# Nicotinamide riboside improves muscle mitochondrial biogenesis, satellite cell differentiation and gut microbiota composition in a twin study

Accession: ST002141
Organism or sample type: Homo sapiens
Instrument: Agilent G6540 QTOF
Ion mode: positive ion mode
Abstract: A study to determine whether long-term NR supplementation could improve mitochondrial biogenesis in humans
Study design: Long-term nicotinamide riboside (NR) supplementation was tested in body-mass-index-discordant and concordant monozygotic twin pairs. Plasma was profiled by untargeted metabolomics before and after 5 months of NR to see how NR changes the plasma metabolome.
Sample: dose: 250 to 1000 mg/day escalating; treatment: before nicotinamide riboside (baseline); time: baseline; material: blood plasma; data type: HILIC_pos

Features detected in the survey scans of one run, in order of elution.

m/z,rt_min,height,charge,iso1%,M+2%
147.982,6.89,4.3e2,-,-,-
468.967,6.89,4.3e2,-,-,-
311.313,6.90,6.9e2,-,-,-
538.538,6.90,4.6e2,-,-,-
90.935,6.91,6.2e2,-,-,-
226.179,6.91,4.8e2,-,-,-
333.302,6.91,4.1e2,-,-,-
225.130,6.92,6.4e2,-,-,-
146.081,6.92,6.1e2,-,-,-
208.132,6.92,6.0e2,-,-,-
149.023,6.92,4.8e2,-,-,-
226.184,6.92,4.4e2,-,-,-
212.145,6.92,4.4e2,-,-,-
628.497,6.92,4.2e2,-,-,-
226.159,6.93,9.4e2,-,-,-
384.349,6.93,8.4e2,-,-,-
243.288,6.93,6.6e2,-,-,-
358.367,6.93,4.5e2,-,-,-
425.365,6.93,4.1e2,-,-,-
435.322,6.94,8.2e2,-,-,-
237.232,6.95,6.3e2,-,-,-
223.988,6.95,4.6e2,-,-,-
145.076,6.96,6.2e2,-,-,-
584.474,6.96,6.2e2,-,-,-
428.381,6.96,5.4e2,-,-,-
272.232,6.96,5.4e2,-,-,-
513.419,6.96,4.9e2,-,-,-
217.998,6.96,4.1e2,-,-,-
200.040,6.97,1.6e3,-,-,-
524.069,6.97,7.7e2,-,-,-
111.055,6.97,7.0e2,-,-,-
707.490,6.97,5.5e2,-,-,-
115.087,6.97,4.6e2,-,-,-
288.290,6.98,1.2e3,1,25,-
365.065,6.98,9.6e2,-,-,-
502.088,6.98,9.3e2,-,-,-
387.048,6.98,6.6e2,-,-,-
377.092,6.98,4.5e2,-,-,-
256.001,6.99,9.1e2,-,-,-
130.086,6.99,9.0e2,-,-,-
373.067,6.99,8.3e2,-,-,-
259.023,6.99,4.9e2,-,-,-
325.202,6.99,4.8e2,-,-,-
83.060,6.99,3.8e2,-,-,-
377.326,7.01,5.4e2,-,-,-
139.050,7.01,4.0e2,-,-,-
199.130,7.03,4.5e2,-,-,-
346.010,7.04,6.5e2,-,-,-
126.103,7.05,6.2e2,-,-,-
413.263,7.05,4.4e2,-,-,-
300.204,7.05,3.9e2,-,-,-
109.076,7.06,9.2e2,-,-,-
225.134,7.06,5.6e2,-,-,-
203.064,7.06,4.9e2,-,-,-
384.401,7.06,4.6e2,-,-,-
513.418,7.07,4.9e2,-,-,-
279.160,7.07,4.2e2,-,-,-
162.113,7.08,3.8e2,-,-,-
413.267,7.09,4.3e2,-,-,-
312.326,7.10,5.1e2,-,-,-
226.182,7.10,4.5e2,-,-,-
239.150,7.11,5.2e2,-,-,-
469.393,7.11,4.2e2,-,-,-
675.679,7.11,4.1e2,-,-,-
157.060,7.11,4.1e2,-,-,-
171.149,7.11,4.0e2,-,-,-
141.067,7.12,4.3e2,-,-,-
229.199,7.12,3.9e2,-,-,-
158.963,7.13,4.4e2,-,-,-
123.055,7.13,4.2e2,-,-,-
377.327,7.14,6.3e2,-,-,-
165.111,7.14,4.6e2,-,-,-
197.101,7.15,2.3e3,-,-,-
349.230,7.15,1.9e3,-,-,-
371.213,7.15,8.9e2,-,-,-
116.071,7.15,8.5e2,-,-,-
130.097,7.15,7.1e2,-,-,-
168.122,7.15,6.1e2,-,-,-
195.186,7.15,5.6e2,-,-,-
289.291,7.15,4.4e2,-,-,-
136.112,7.17,8.7e2,-,-,-
184.986,7.17,7.5e2,-,-,-
242.222,7.17,5.1e2,-,-,-
708.506,7.18,5.8e2,-,-,-
103.050,7.18,5.4e2,-,-,-
571.460,7.18,3.9e2,-,-,-
244.191,7.19,8.4e2,-,-,-
226.160,7.19,5.2e2,-,-,-
336.321,7.20,5.0e2,-,-,-
276.197,7.21,7.0e2,-,-,-
425.365,7.21,5.2e2,-,-,-
453.394,7.21,4.5e2,-,-,-
174.954,7.21,3.9e2,-,-,-
413.264,7.23,6.6e2,-,-,-
358.094,7.23,4.1e2,-,-,-
325.201,7.24,5.6e2,-,-,-
167.013,7.25,7.1e2,-,-,-
398.372,7.25,4.3e2,-,-,-
644.490,7.25,3.8e2,-,-,-
123.085,7.26,1.1e3,-,-,-
377.326,7.26,5.8e2,-,-,-
226.157,7.28,8.5e2,-,-,-
493.123,7.28,5.6e2,-,-,-
395.357,7.28,5.4e2,-,-,-
208.132,7.28,5.0e2,-,-,-
129.102,7.29,1.4e3,-,-,-
203.065,7.29,3.8e2,-,-,-
347.138,7.30,1.8e3,-,-,-
84.081,7.30,1.7e3,-,-,-
169.096,7.30,6.9e2,-,-,-
227.176,7.30,6.2e2,-,-,-
90.935,7.30,4.6e2,-,-,-
437.344,7.31,5.1e2,-,-,-
104.071,7.32,1.6e3,-,-,-
145.985,7.32,7.4e2,-,-,-
208.135,7.32,5.2e2,-,-,-
312.327,7.32,5.0e2,-,-,-
378.321,7.32,4.4e2,-,-,-
212.143,7.33,6.8e2,-,-,-
152.118,7.33,6.5e2,-,-,-
239.149,7.33,5.9e2,-,-,-
174.953,7.33,3.9e2,-,-,-
203.061,7.34,4.3e2,-,-,-
115.087,7.35,2.3e3,-,-,-
70.065,7.35,6.0e2,-,-,-
469.394,7.37,5.0e2,-,-,-
413.269,7.37,3.9e2,-,-,-
452.394,7.38,1.1e3,-,-,-
600.469,7.38,4.8e2,-,-,-
112.039,7.38,4.2e2,-,-,-
182.985,7.39,2.2e3,-,-,-
141.959,7.39,1.6e3,-,-,-
145.076,7.39,5.4e2,-,-,-
266.223,7.39,4.6e2,-,-,-
496.422,7.41,6.7e2,-,-,-
157.170,7.41,3.8e2,-,-,-
257.222,7.41,3.8e2,-,-,-
675.674,7.43,4.7e2,-,-,-
137.070,7.43,4.4e2,-,-,-
279.158,7.43,3.9e2,-,-,-
336.326,7.44,7.4e2,-,-,-
312.327,7.44,3.9e2,-,-,-
664.456,7.45,9.7e2,1,39,-
184.985,7.45,5.4e2,-,-,-
380.336,7.46,9.2e2,-,-,-
172.956,7.46,9.0e2,-,-,-
199.131,7.46,7.8e2,-,-,-
439.382,7.46,6.3e2,-,-,-
59.060,7.46,5.0e2,-,-,-
103.049,7.46,4.3e2,-,-,-
140.960,7.49,4.1e2,-,-,-
143.117,7.52,6.3e2,-,-,-
243.286,7.52,6.2e2,-,-,-
358.365,7.52,3.8e2,-,-,-
64.016,7.53,1.3e3,-,-,-
181.988,7.53,4.5e2,-,-,-
157.170,7.54,4.9e2,-,-,-
340.352,7.54,3.8e2,-,-,-
355.011,7.55,1.1e3,-,-,-
322.286,7.56,5.0e2,-,-,-
707.490,7.56,4.1e2,-,-,-
482.405,7.58,1.5e3,-,-,-
227.173,7.59,8.5e2,-,-,-
111.010,7.59,4.5e2,-,-,-
409.369,7.59,4.3e2,-,-,-
152.037,7.60,1.5e3,-,-,-
197.990,7.60,1.1e3,-,-,-
239.017,7.60,7.2e2,-,-,-
350.016,7.61,1.4e3,-,-,-
153.033,7.61,7.7e2,-,-,-
182.963,7.61,4.4e2,-,-,-
112.006,7.61,4.4e2,-,-,-
110.008,7.62,2.0e3,-,-,-
614.483,7.62,7.1e2,-,-,-
184.146,7.62,4.7e2,-,-,-
540.447,7.63,6.5e2,1,41,-
255.938,7.63,4.7e2,-,-,-
208.133,7.64,7.2e2,-,-,-
658.509,7.64,6.5e2,-,-,-
203.064,7.64,5.8e2,-,-,-
483.406,7.64,4.8e2,-,-,-
308.296,7.65,5.7e2,-,-,-
311.313,7.65,4.8e2,-,-,-
308.292,7.66,8.2e2,-,-,-
425.365,7.66,4.0e2,-,-,-
600.469,7.67,4.7e2,-,-,-
371.001,7.68,1.2e3,-,-,-
239.148,7.68,4.1e2,-,-,-
351.014,7.69,1.8e3,-,-,-
664.461,7.69,5.8e2,-,-,-
137.071,7.69,5.5e2,-,-,-
325.200,7.69,4.9e2,-,-,-
377.326,7.70,4.7e2,-,-,-
675.670,7.70,4.2e2,-,-,-
104.071,7.71,9.3e2,-,-,-
193.142,7.71,6.9e2,-,-,-
237.233,7.72,5.9e2,-,-,-
125.986,7.73,6.1e2,-,-,-
351.329,7.73,4.0e2,-,-,-
565.566,7.74,5.2e2,-,-,-
